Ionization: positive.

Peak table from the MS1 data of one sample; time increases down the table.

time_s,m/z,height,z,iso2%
816,539.183,2.1e1,-,-
816,125.964,1.9e1,-,-
816,117.957,1.4e1,-,-
816,522.505,1.0e1,-,-
816,243.887,3.9e1,-,-
816,115.964,3.1e1,-,-
816,100.014,1.9e1,-,-
817,465.261,4.2e1,-,-
817,270.102,1.7e1,-,-
817,110.520,1.1e1,-,-
817,284.909,2.4e1,-,-
818,223.988,5.9e1,1,-
818,144.979,1.9e1,-,-
818,128.954,1.8e1,-,-
818,114.074,1.1e1,-,-
818,223.992,5.7e1,-,-
818,313.909,1.9e1,-,-
819,580.576,1.0e1,-,-
819,145.956,3.4e1,-,-
819,578.191,1.7e1,-,-
819,452.438,9.1e0,-,-
820,156.988,1.7e1,-,-
820,291.894,1.3e1,-,-
820,399.316,1.0e1,-,-
821,142.990,2.8e1,-,-
821,140.956,2.4e1,-,-
821,128.950,1.6e1,-,-
821,108.020,1.3e1,-,-
821,185.989,1.1e1,-,-
821,115.966,3.5e1,-,-
821,138.971,1.6e1,-,-
821,541.176,1.5e1,-,-
821,155.969,1.2e1,-,-
821,302.986,1.1e1,-,-
821,172.976,1.0e1,-,-
822,186.978,5.5e1,-,-
822,113.963,4.2e1,-,-
822,178.989,1.7e1,-,-
822,117.960,1.6e1,-,-
823,505.255,5.5e1,-,-
823,126.972,9.1e0,-,-
823,554.565,9.1e0,-,-
823,140.953,2.7e1,-,-
823,101.011,1.3e1,-,-
824,465.270,3.9e1,-,-
824,100.012,2.4e1,-,-
824,568.576,9.1e0,-,-
824,751.498,9.1e0,-,-
824,483.275,1.9e1,-,-
824,440.435,1.3e1,-,-
825,399.308,2.5e1,-,-
825,473.262,1.4e1,-,-
825,166.973,9.1e0,-,-
826,447.252,3.5e1,-,-
827,100.009,1.8e1,-,-
827,126.965,9.1e0,-,-
827,137.963,2.5e1,-,-
828,141.956,5.8e1,-,-
828,256.910,1.8e1,-,-
828,578.191,1.7e1,-,-
828,290.603,1.1e1,-,-
828,746.554,9.1e0,-,-
828,274.891,9.1e0,-,-
829,141.986,4.2e1,-,-
829,244.887,1.4e1,-,-
829,101.506,1.1e1,-,-
829,112.517,3.3e1,-,-
829,443.334,1.2e1,-,-
829,149.992,1.0e1,-,-
830,241.888,4.6e1,-,-
830,158.964,3.8e1,-,-
830,795.545,1.3e1,-,-
830,538.528,1.0e1,-,-
830,140.996,5.2e1,-,-
830,154.972,3.6e1,-,-
830,539.194,2.4e1,-,-
831,429.319,2.0e1,-,-
831,465.254,3.7e1,-,-
831,114.016,1.6e1,-,-
831,580.580,1.0e1,-,-
832,165.989,3.5e1,-,-
832,100.012,2.4e1,-,-
832,483.268,1.5e1,-,-
832,108.963,1.1e1,-,-
832,562.524,1.0e1,-,-
832,241.882,4.4e1,-,-
832,447.246,2.5e1,-,-
832,117.961,2.2e1,-,-
832,448.256,1.2e1,-,-
832,291.874,1.0e1,-,-
833,312.265,3.2e1,-,-
833,183.965,2.1e1,-,-
833,224.997,1.3e1,-,-
833,492.463,1.2e1,-,-
833,702.515,1.0e1,-,-
833,480.459,1.1e1,-,-
833,108.021,1.0e1,-,-
834,145.955,3.3e1,-,-
834,156.982,1.5e1,-,-
834,465.262,4.6e1,-,-
834,111.972,1.3e1,-,-
835,137.962,1.7e1,-,-
835,125.964,1.6e1,-,-
835,341.259,1.3e1,-,-
835,426.400,9.1e0,-,-
835,154.969,3.6e1,-,-
835,138.977,2.2e1,-,-
835,606.602,1.2e1,-,-
835,126.974,1.1e1,-,-
836,178.988,1.8e1,-,-
836,114.013,1.1e1,-,-
836,658.516,2.2e1,-,-
836,270.095,1.3e1,-,-
836,155.972,1.0e1,-,-
836,538.509,1.0e1,-,-
836,172.973,9.1e0,-,-
837,539.189,2.1e1,-,-
837,124.957,9.5e0,-,-
837,592.591,9.1e0,-,-
837,137.965,2.3e1,-,-
837,224.989,1.6e1,-,-
837,302.976,1.1e1,-,-
838,110.015,3.6e1,-,-
838,618.593,1.1e1,-,-
838,147.948,1.1e1,-,-
839,447.253,2.4e1,-,-
839,165.988,3.7e1,-,-
839,239.892,9.1e0,-,-
840,154.972,4.7e1,-,-
840,114.016,1.3e1,-,-
840,492.451,9.1e0,-,-
841,562.530,1.0e1,-,-
841,241.883,5.0e1,-,-
841,354.927,1.3e1,-,-
842,241.886,4.9e1,-,-
842,140.954,1.8e1,-,-
842,399.300,1.4e1,-,-
842,108.963,1.0e1,-,-
842,185.982,9.1e0,-,-
842,100.960,1.4e1,-,-
843,125.967,2.0e1,-,-
843,592.578,1.6e1,-,-
843,101.508,1.4e1,-,-
843,452.427,1.4e1,-,-
843,245.880,2.3e1,-,-
843,355.281,1.8e1,-,-
843,183.962,1.7e1,-,-
843,526.437,1.3e1,-,-
843,527.433,1.1e1,-,-
843,161.974,9.1e0,-,-
844,518.479,1.0e1,-,-
844,560.514,9.1e0,-,-
845,144.982,2.6e1,-,-
845,604.582,1.2e1,-,-
845,663.461,1.1e1,-,-
845,600.523,1.0e1,-,-
846,564.550,1.5e1,-,-
846,114.973,9.1e0,-,-
846,186.976,6.0e1,-,-
846,526.531,1.5e1,-,-
846,620.600,1.2e1,-,-
846,596.622,1.2e1,-,-
847,443.324,2.6e1,-,-
847,566.570,1.4e1,-,-
847,114.011,1.3e1,-,-
847,594.600,1.2e1,-,-
847,156.998,1.1e1,-,-
848,101.075,2.9e1,-,-
848,487.356,2.3e1,-,-
848,101.505,1.4e1,-,-
848,702.525,1.0e1,-,-
848,144.985,2.1e1,-,-
849,154.971,3.2e1,-,-
849,311.251,1.6e1,-,-
849,101.010,1.4e1,-,-
849,274.899,1.0e1,-,-
850,487.346,3.2e1,-,-
850,476.419,1.3e1,-,-
850,245.876,2.6e1,-,-
850,443.332,2.4e1,-,-
850,125.970,1.5e1,-,-
850,149.988,9.1e0,-,-
851,101.070,2.8e1,-,-
851,245.884,2.2e1,-,-
851,548.520,1.5e1,-,-
851,592.569,1.1e1,-,-
851,399.307,2.1e1,-,-
851,494.469,1.5e1,-,-
851,163.992,1.0e1,-,-
852,284.911,2.7e1,-,-
852,452.420,1.7e1,-,-
852,128.950,1.2e1,-,-
852,467.450,1.1e1,-,-
852,619.601,9.1e0,-,-
852,138.974,2.2e1,-,-
852,224.991,1.9e1,-,-
852,578.569,1.4e1,-,-
852,524.514,1.4e1,-,-
852,508.476,1.3e1,-,-
852,588.540,1.1e1,-,-
